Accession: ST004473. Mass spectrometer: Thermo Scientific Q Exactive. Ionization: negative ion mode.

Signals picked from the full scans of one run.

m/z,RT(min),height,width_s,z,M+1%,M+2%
141.069,8.97,2.7e5,1,-,-,-
140.962,8.97,2.2e5,2,-,-,-
140.964,8.98,3.2e5,5,-,-,-
180.067,8.99,4.1e4,27,-,-,-
125.900,8.99,3.9e4,10,-,-,-
141.080,8.99,9.6e4,3,-,-,-
118.994,8.99,8.7e4,3,-,-,-
154.941,8.99,6.3e4,2,-,-,-
217.106,8.99,4.1e4,6,-,-,-
155.063,9.01,6.6e4,4,-,-,-
130.061,9.01,4.9e4,3,-,-,-
121.072,9.01,4.5e4,6,-,-,-
141.070,9.01,3.2e5,3,-,-,-
119.076,9.02,8.8e4,4,-,-,-
147.023,9.02,4.6e4,34,-,-,-
140.963,9.04,3.2e5,2,-,-,-
201.113,9.04,2.1e5,20,-,-,-
119.077,9.06,9.2e4,2,-,-,-
155.064,9.06,6.3e4,2,-,-,-
220.945,9.07,5.2e4,171,-,-,-
125.900,9.08,3.9e4,9,-,-,-
140.964,9.08,3.3e5,3,-,-,-
141.069,9.08,2.2e5,2,-,-,-
118.993,9.08,9.3e4,2,-,-,-
289.948,9.11,7.0e4,181,-,-,-
141.071,9.11,3.3e5,6,-,-,-
140.954,9.11,8.8e4,11,-,-,-
125.900,9.12,4.2e4,20,-,-,-
140.962,9.17,2.7e5,3,-,-,-
130.061,9.19,5.6e4,18,-,-,-
345.016,9.23,5.5e4,70,-,-,-
154.942,9.27,5.7e4,19,-,-,-
146.910,9.29,3.9e4,18,-,-,-
120.988,9.30,3.9e4,12,-,-,-
141.072,9.31,2.4e5,3,-,-,-
140.964,9.32,3.6e5,16,-,-,-
114.936,9.35,4.5e4,73,-,-,-
141.072,9.39,2.2e5,2,-,-,-
130.061,9.39,5.2e4,6,-,-,-
141.069,9.40,2.1e5,5,-,-,-
130.060,9.41,4.0e4,3,-,-,-
141.070,9.42,3.7e5,20,-,-,-
125.900,9.43,5.2e4,17,-,-,-
264.926,9.44,4.3e4,103,-,-,-
125.900,9.45,5.0e4,5,-,-,-
140.963,9.49,3.6e5,5,-,-,-
118.994,9.49,1.0e5,22,-,-,-
141.081,9.50,1.1e5,22,-,-,-
147.023,9.51,4.6e4,28,-,-,-
141.070,9.52,3.7e5,8,-,-,-
304.918,9.53,5.0e4,82,-,-,-
140.965,9.53,3.5e5,8,-,-,-
125.900,9.54,5.5e4,6,-,-,-
305.023,9.58,8.0e4,61,-,-,-
140.953,9.59,1.1e5,6,-,-,-
133.051,9.60,1.2e5,33,-,-,-
125.900,9.60,5.6e4,7,-,-,-
120.988,9.60,4.2e4,13,-,-,-
147.946,9.61,3.8e4,33,-,-,-
147.024,9.61,4.0e4,4,-,-,-
140.954,9.62,1.1e5,2,-,-,-
157.994,9.64,4.0e4,66,-,-,-
146.910,9.66,4.1e4,23,-,-,-
130.087,9.66,4.5e5,658,-,-,-
119.077,9.66,1.0e5,29,-,-,-
140.954,9.68,1.1e5,2,-,-,-
125.900,9.69,6.0e4,6,-,-,-
141.080,9.70,1.2e5,3,-,-,-
140.964,9.72,3.8e5,9,-,-,-
140.952,9.72,1.1e5,4,-,-,-
125.900,9.73,6.2e4,5,-,-,-
216.899,9.73,7.2e4,25,-,-,-
202.029,9.73,4.0e4,2,-,-,-
421.002,9.74,4.2e4,36,-,-,-
303.233,9.75,6.7e4,88,-,-,-
404.971,9.75,4.7e4,48,-,-,-
301.981,9.75,4.0e4,32,-,-,-
236.971,9.75,1.5e5,46,-,-,-
140.953,9.75,1.2e5,6,-,-,-
236.992,9.75,4.9e4,93,-,-,-
463.012,9.75,4.9e4,29,-,-,-
202.987,9.76,4.7e4,29,-,-,-
119.076,9.76,1.1e5,8,-,-,-
141.071,9.77,3.7e5,6,1,5,-
338.999,9.78,8.9e4,49,-,-,-
125.900,9.79,6.3e4,4,-,-,-
220.996,9.80,1.6e5,38,-,-,-
88.004,9.81,1.2e5,78,-,-,-
249.956,9.81,9.6e4,179,-,-,-
124.984,9.82,2.3e5,47,-,-,-
202.026,9.82,1.8e5,46,-,-,-
346.929,9.82,5.7e4,54,-,-,-
218.006,9.83,4.9e5,46,1,17,-
299.006,9.83,3.6e5,45,-,-,-
141.082,9.83,1.1e5,6,-,-,-
158.989,9.83,7.0e4,118,-,-,-
235.974,9.83,6.6e4,28,-,-,-
125.900,9.83,5.9e4,1,-,-,-
224.024,9.83,4.6e4,64,-,-,-
218.999,9.84,5.6e4,38,-,-,-
219.978,9.84,5.5e4,33,-,-,-
387.026,9.84,3.9e4,56,-,-,-
140.953,9.84,1.2e5,6,-,-,-
283.029,9.85,1.2e5,33,-,-,-
125.900,9.85,6.3e4,2,-,-,-
374.992,9.85,4.4e4,29,-,-,-
203.023,9.86,2.4e5,47,-,-,-
141.080,9.86,1.2e5,2,-,-,-
381.009,9.86,1.1e5,37,-,-,-
362.960,9.86,5.6e4,57,-,-,-
183.037,9.86,4.1e4,33,-,-,-
156.991,9.86,8.0e5,213,-,-,-
143.991,9.86,4.4e5,102,-,-,-
234.976,9.86,3.7e5,54,-,-,-
141.072,9.86,3.2e5,4,-,-,-
256.996,9.86,2.6e5,55,-,-,-
115.004,9.86,1.9e5,7,-,-,-
132.868,9.86,5.8e4,41,-,-,-
125.900,9.87,6.4e4,6,-,-,-
140.954,9.87,1.1e5,4,-,-,-
177.967,9.87,4.9e4,28,-,-,-
140.964,9.88,3.5e5,6,-,-,-
225.995,9.88,4.8e4,57,-,-,-
120.988,9.88,4.0e4,7,-,-,-
322.968,9.89,9.2e4,56,-,-,-
515.102,9.90,9.1e4,6,-,-,-
141.070,9.90,3.8e5,12,-,-,-
140.963,9.91,2.8e5,4,-,-,-
179.035,9.91,1.2e5,7,-,-,-
118.993,9.91,9.8e4,18,-,-,-
128.035,9.93,2.9e5,7,1,8,-
240.964,9.93,1.0e5,65,-,-,-
280.957,9.93,7.9e4,98,-,-,-
222.915,9.93,4.2e4,55,-,-,-
262.907,9.93,3.9e4,56,-,-,-
214.985,9.94,4.0e4,50,-,-,-
231.124,9.94,2.6e5,8,-,-,-
102.020,9.94,3.9e4,7,-,-,-
257.140,9.95,5.3e4,8,-,-,-
141.082,9.95,5.2e4,8,-,-,-
132.982,9.96,7.1e5,9,-,-,-
129.019,9.96,4.2e5,7,-,-,-
159.015,9.96,4.6e4,15,-,-,-
328.879,9.96,4.0e4,50,-,-,-
90.971,9.96,5.2e5,8,-,-,-
207.030,9.96,1.3e5,6,-,-,-
182.009,9.96,4.1e4,7,-,-,-
201.113,9.97,5.2e5,7,-,-,-
106.041,9.97,3.6e5,1,-,-,-
221.046,9.97,1.7e5,5,-,-,-
243.124,9.97,1.6e5,8,1,16,-
247.119,9.97,1.1e5,6,-,-,-
275.114,9.97,9.2e4,7,-,-,-
199.025,9.97,7.1e4,6,-,-,-
331.140,9.97,4.8e4,9,-,-,-
259.119,9.97,2.1e5,6,1,14,-
245.103,9.97,1.8e5,6,1,16,-
287.114,9.97,1.4e5,6,-,-,-
155.108,9.97,7.0e4,11,-,-,-
111.045,9.97,6.0e4,9,-,-,-
255.088,9.97,5.9e4,8,-,-,-
125.097,9.97,5.9e4,11,-,-,-
229.035,9.97,5.4e4,6,-,-,-
301.093,9.97,5.1e4,6,-,-,-
121.072,9.97,4.8e4,44,-,-,-
163.040,9.97,4.4e4,8,-,-,-
269.103,9.97,4.3e4,7,-,-,-
347.135,9.97,4.1e4,7,-,-,-
132.030,9.97,3.9e4,7,-,-,-
153.019,9.98,2.3e5,5,-,-,-
247.082,9.98,8.5e4,6,-,-,-
289.129,9.98,6.0e4,6,-,-,-
149.045,9.98,5.2e4,8,-,-,-
215.093,9.98,4.7e5,6,1,10,-
215.056,9.98,3.8e5,7,1,10,-
197.009,9.98,2.9e5,5,-,-,-
229.072,9.98,2.4e5,5,1,11,-
116.035,9.98,2.4e5,5,-,-,-
213.041,9.98,2.3e5,7,-,-,-
99.045,9.98,2.3e5,6,-,-,-
259.082,9.98,2.1e5,6,1,11,-
193.051,9.98,1.4e5,6,-,-,-
518.102,9.98,9.8e4,6,-,-,-
261.098,9.98,9.7e4,7,-,-,-
241.072,9.98,9.5e4,6,-,-,-
233.103,9.98,9.3e4,6,-,-,-
317.124,9.98,7.3e4,5,-,-,-
198.954,9.98,6.7e4,189,-,-,-
285.098,9.98,6.6e4,6,-,-,-
169.014,9.98,6.6e4,6,-,-,-
289.093,9.98,6.6e4,5,-,-,-
275.077,9.98,6.3e4,6,-,-,-
109.029,9.98,6.2e4,5,-,-,-
125.061,9.98,6.2e4,7,-,-,-
202.117,9.98,6.2e4,7,-,-,-
122.022,9.98,6.1e4,28,-,-,-
301.129,9.98,6.1e4,7,-,-,-
273.062,9.98,5.5e4,6,-,-,-
169.051,9.98,5.4e4,6,-,-,-
328.022,9.98,5.3e4,5,-,-,-
